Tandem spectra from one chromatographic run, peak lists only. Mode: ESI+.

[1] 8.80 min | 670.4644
strong (>30%): 670.4653
weak (<5%): 117.0943 175.1347 186.1274 233.1824 313.2093 325.2024 331.2157 365.1424 366.1436 389.2543 407.2080 429.2872 447.3054 448.3041 505.3445 563.3825 564.3790 621.4299 667.4464 667.5159 668.4246 668.5243

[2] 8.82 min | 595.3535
strong (>30%): 595.3523
medium (5-30%): 537.2728 539.2917 593.3369 593.4025
weak (<5%): 95.0879 109.0672 139.0796 199.1356 261.1355 279.1599 283.1526 481.2086 483.2198 540.2986 592.4018 593.5178

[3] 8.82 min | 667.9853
strong (>30%): 99.0834 117.0934 157.1048 157.1261 175.1338 186.1273 233.1738 313.1994 332.2235 337.1058 365.1392 389.2570 447.2919 505.3370 563.3919 664.4639 665.4184 665.4955 666.4785
medium (5-30%): 255.1499 325.2039 338.1165 351.2185 371.2464 407.2142 429.3053 545.3789

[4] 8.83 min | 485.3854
strong (>30%): 485.3858
weak (<5%): 483.3539

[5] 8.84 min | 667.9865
strong (>30%): 117.0938 175.1352 337.1086 389.2551 407.2067 447.2884 505.3397 621.4231 665.4236 665.5032
medium (5-30%): 99.0830 115.0762 157.1047 157.1232 186.1228 233.1810 313.2065 325.2087 365.1387 387.2449 664.4659

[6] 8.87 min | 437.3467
strong (>30%): 437.3464
weak (<5%): 95.0864 109.1035 119.0856 121.1018 123.1182 135.1173 173.1329 187.1485 189.1644 191.1778 199.1511 213.1282 215.1503 215.1794 227.1104 253.1968 285.2236 419.3347 420.3389 421.3463 435.3254

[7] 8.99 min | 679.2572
strong (>30%): 337.1071 365.1389
medium (5-30%): 338.1121 366.1423
weak (<5%): 87.0452 99.0832 108.0867 115.0756 117.0932 157.1255 175.1347 233.1762 367.1445 677.4707

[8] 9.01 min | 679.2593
strong (>30%): 337.1080 365.1386
medium (5-30%): 338.1104 366.1439
weak (<5%): 87.0472 99.0814 108.0877 115.0776 117.0919 157.1227 175.1345 233.1756 243.1008 339.1154 367.1452 677.4049 677.4757

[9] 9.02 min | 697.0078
strong (>30%): 117.0919 157.1026 175.1319 186.1284 233.1726 313.2010 389.2579 447.2963 448.3037 505.3416 506.3549 563.3855 679.4686 693.4606 694.4655 695.4759
medium (5-30%): 87.0446 97.0655 109.0659 115.0755 235.1575 244.1706 311.3009 331.2134 337.1070 365.1321 387.2410 390.2639 503.3301 621.4231 622.4301 680.4774 695.4125

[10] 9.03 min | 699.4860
strong (>30%): 699.4860
medium (5-30%): 184.0738
weak (<5%): 87.0474 99.0809 115.0760 117.0904 118.0949 157.1037 175.1346 186.1255 233.1754 244.1641 255.1580 291.2173 313.2017 331.2147 337.1027 389.2541 447.2967 448.2945 505.3394 506.3458 563.3822 564.3758 621.4233 622.4242 679.4683 696.4681 697.4661

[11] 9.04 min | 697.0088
strong (>30%): 115.0765 117.0922 157.1019 175.1338 233.1782 331.2142 337.1061 389.2514 447.2927 505.3387 563.3831 621.4312 679.4554 693.4626 694.4712 695.4715
medium (5-30%): 133.0847 157.1207 177.1188 186.1276 211.0907 313.1971 387.2366 390.2606 401.2302 448.2968 506.3358 564.3802 619.4124 622.4267 680.4756

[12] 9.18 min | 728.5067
strong (>30%): 725.5082 728.5072
medium (5-30%): 725.8425 726.1758 726.5055
weak (<5%): 115.0750 117.0913 157.1030 157.1257 175.1345 184.0780 186.1294 215.1448 233.1735 313.1989 331.2117 337.1061 362.2756 371.2456 389.2540 390.2600 447.2944 448.3100 505.3392 506.3422 563.3776 564.3818 621.4222 679.4693 680.4615 724.9745 725.3344 725.7458 725.9797 726.0446 726.8430

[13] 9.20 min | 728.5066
strong (>30%): 728.5060
medium (5-30%): 725.5065 725.8416 726.1749 726.5096
weak (<5%): 99.0814 115.0763 117.0927 157.1060 175.1337 184.0740 186.1264 215.1448 233.1763 255.1625 313.2021 331.2082 337.1094 389.2557 447.2975 448.3001 503.3292 505.3407 506.3409 561.3674 563.3789 564.3856 621.4234 622.4187 679.4705 724.9747 725.4073 725.9700 726.0476 726.4335 726.8376

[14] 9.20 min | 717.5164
strong (>30%): 115.0768 117.0913 157.1046 157.1246 175.1345 233.1779 313.2008 389.2546 409.2710 438.2943 447.2968 505.3410 563.3836 621.4235 679.4639
medium (5-30%): 99.0817 108.0870 186.1270 255.1585 291.2207 331.2110 351.2302 371.2477 380.2498 429.2956 445.2881 448.3026 467.3121 496.3369 503.3253 506.3410 525.3593 554.3751 622.4289 680.4644 715.5364

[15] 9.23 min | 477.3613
strong (>30%): 477.3600
medium (5-30%): 337.1075 338.1067

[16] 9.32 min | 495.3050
strong (>30%): 495.3048
medium (5-30%): 337.1074

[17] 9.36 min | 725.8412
strong (>30%): 723.3979 725.8386
medium (5-30%): 117.0909 361.2766 389.2552 409.2632 438.2937 447.2946 496.3331 505.3380 679.4632
weak (<5%): 99.0799 115.0760 157.1246 175.1360 186.1255 215.1462 233.1746 313.1988 337.1061 351.2295 371.2432 380.2489 439.2958 458.3118 467.3124 467.8157 497.3424 506.3461 525.3602 554.3770 563.3790 621.4264 641.4379 667.3292 680.4789

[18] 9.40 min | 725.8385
strong (>30%): 725.8389
medium (5-30%): 117.0910 175.1356 361.2778 380.2459 438.2933 447.2963 467.3136 679.4676 723.3979
weak (<5%): 97.0659 115.0751 157.1047 184.0730 186.1239 233.1762 313.2021 337.1096 362.2748 371.2437 389.2529 409.2687 438.8051 467.8138 487.3318 496.3336 497.3474 505.3433 506.3374 525.3529 525.8558 554.3759 563.3822 603.4178 621.4291 723.4933

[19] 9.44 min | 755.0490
strong (>30%): 115.0764 117.0916 157.1064 175.1343 184.0747 186.1246 215.1455 233.1769 389.2556 447.2946 505.3423 563.3828 621.4238 679.4601 737.5068
medium (5-30%): 99.0811 101.0972 206.1440 291.2206 313.2009 331.2141 371.2365 387.2360 429.2842 445.2400 448.2994 503.3255 506.3400 564.3842 619.4117 680.4706 738.5024 751.5224 752.5193 753.5123

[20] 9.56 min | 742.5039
strong (>30%): 742.5009
medium (5-30%): 115.0749 117.0919 621.4263 737.5052
weak (<5%): 87.0458 157.1069 175.1373 337.1044 365.1446 389.2545 447.2941 505.3461 554.3718 601.5247 719.5031 739.5878 740.5886

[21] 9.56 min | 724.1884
strong (>30%): 87.0462 99.0821 115.0762 117.0930 175.1355 342.2244 361.2751 380.2449 389.2537 409.2619 438.2921 447.2932 467.3170 496.8372 505.3350 525.3522 525.8495 563.3763 583.4017 621.4347 679.4626 721.4828 721.5381
medium (5-30%): 121.1041 157.1041 186.1278 232.1168 233.1772 337.1072 351.2245 364.2663 390.2502 438.7913 496.3369 554.8799 720.9906

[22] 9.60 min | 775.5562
strong (>30%): 115.0765 117.0910 157.1046 157.1225 175.1340 186.1255 233.1762 389.2535 447.2964 505.3392 506.3424 563.3799 621.4232 679.4652 737.5074
medium (5-30%): 87.0461 99.0820 108.0869 215.1471 234.1800 244.1636 291.2182 313.2003 331.2120 337.1049 371.2458 390.2532 429.2845 448.2975 503.3243 564.3856 619.4083 622.4228 680.4725 735.4902 738.5073

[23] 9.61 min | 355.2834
strong (>30%): 354.4117 355.2850
medium (5-30%): 355.4124

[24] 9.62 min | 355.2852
strong (>30%): 355.2849
weak (<5%): 353.2782

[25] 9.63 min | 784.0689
strong (>30%): 99.0817 115.0766 117.0914 157.1039 157.1234 175.1345 184.0745 186.1255 233.1771 389.2525 447.2953 505.3370 563.3760 621.4186 622.4205 679.4651 737.5059
medium (5-30%): 108.0878 215.1474 244.1700 313.1984 331.2141 371.2401 390.2555 445.2877 448.2977 487.3372 504.3327 506.3455 564.3860 619.4084 680.4703 725.5038 725.8384 726.1744 738.5191

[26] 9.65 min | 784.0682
strong (>30%): 87.0455 99.0816 115.0767 117.0923 157.1055 157.1235 175.1337 184.0735 186.1251 233.1755 389.2527 447.2948 505.3392 563.3795 621.4233 679.4703 737.5045
medium (5-30%): 81.0332 215.1460 313.2070 331.2114 337.1073 390.2552 429.2830 445.2811 448.2972 503.3286 506.3443 561.3582 564.3805 619.4096 622.4317 680.4736 726.1741 726.5090 738.5082

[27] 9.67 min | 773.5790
strong (>30%): 115.0754 117.0923 175.1324 186.1261 389.2509 447.2963 503.3214 505.3417 563.3792 621.4203 679.4659 737.5084 771.5250 772.0269
medium (5-30%): 81.0317 99.0798 108.0884 157.1045 157.1248 233.1746 291.2141 313.2001 329.1937 331.2113 387.2386 445.2783 448.3006 505.2766 506.3418 561.3698 564.3794 619.3876 622.4285 677.4495 680.4752 738.5030

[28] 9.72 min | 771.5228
strong (>30%): 771.5250
medium (5-30%): 115.0760 117.0918 157.1218 175.1343 621.4228
weak (<5%): 99.0839 203.1258 233.1742 331.2103 337.1067 365.1388 389.2581 417.2526 447.2934 561.3682 563.3837 737.5067 748.5190

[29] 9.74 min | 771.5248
strong (>30%): 771.5217
medium (5-30%): 157.1210 175.1358 337.1063 505.3378
weak (<5%): 87.0445 117.0908 203.1315 389.2511 417.2511 563.3750 622.4402 679.4622 737.5185 748.5226 769.1799

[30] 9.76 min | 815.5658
strong (>30%): 815.5688
weak (<5%): 115.0766 117.0920 157.1043 175.1335 186.1243 215.1478 233.1754 244.1693 273.1972 331.2117 337.1076 365.1433 371.2451 389.2494 438.2955 447.2971 448.3138 487.3254 505.3377 563.3826 564.3929 621.4178 622.4239 679.4725 680.4718 737.5110 738.5300 795.5468

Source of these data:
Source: Homo sapiens
MS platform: maXis
Study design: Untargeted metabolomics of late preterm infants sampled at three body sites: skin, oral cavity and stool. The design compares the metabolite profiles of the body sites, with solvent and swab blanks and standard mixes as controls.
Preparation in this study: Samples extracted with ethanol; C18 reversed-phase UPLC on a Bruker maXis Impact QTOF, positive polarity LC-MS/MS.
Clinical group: healthy late preterm infant
Material: oral cavity swab
Method: C18 RP-UPLC maXis Impact positive mode
Accession: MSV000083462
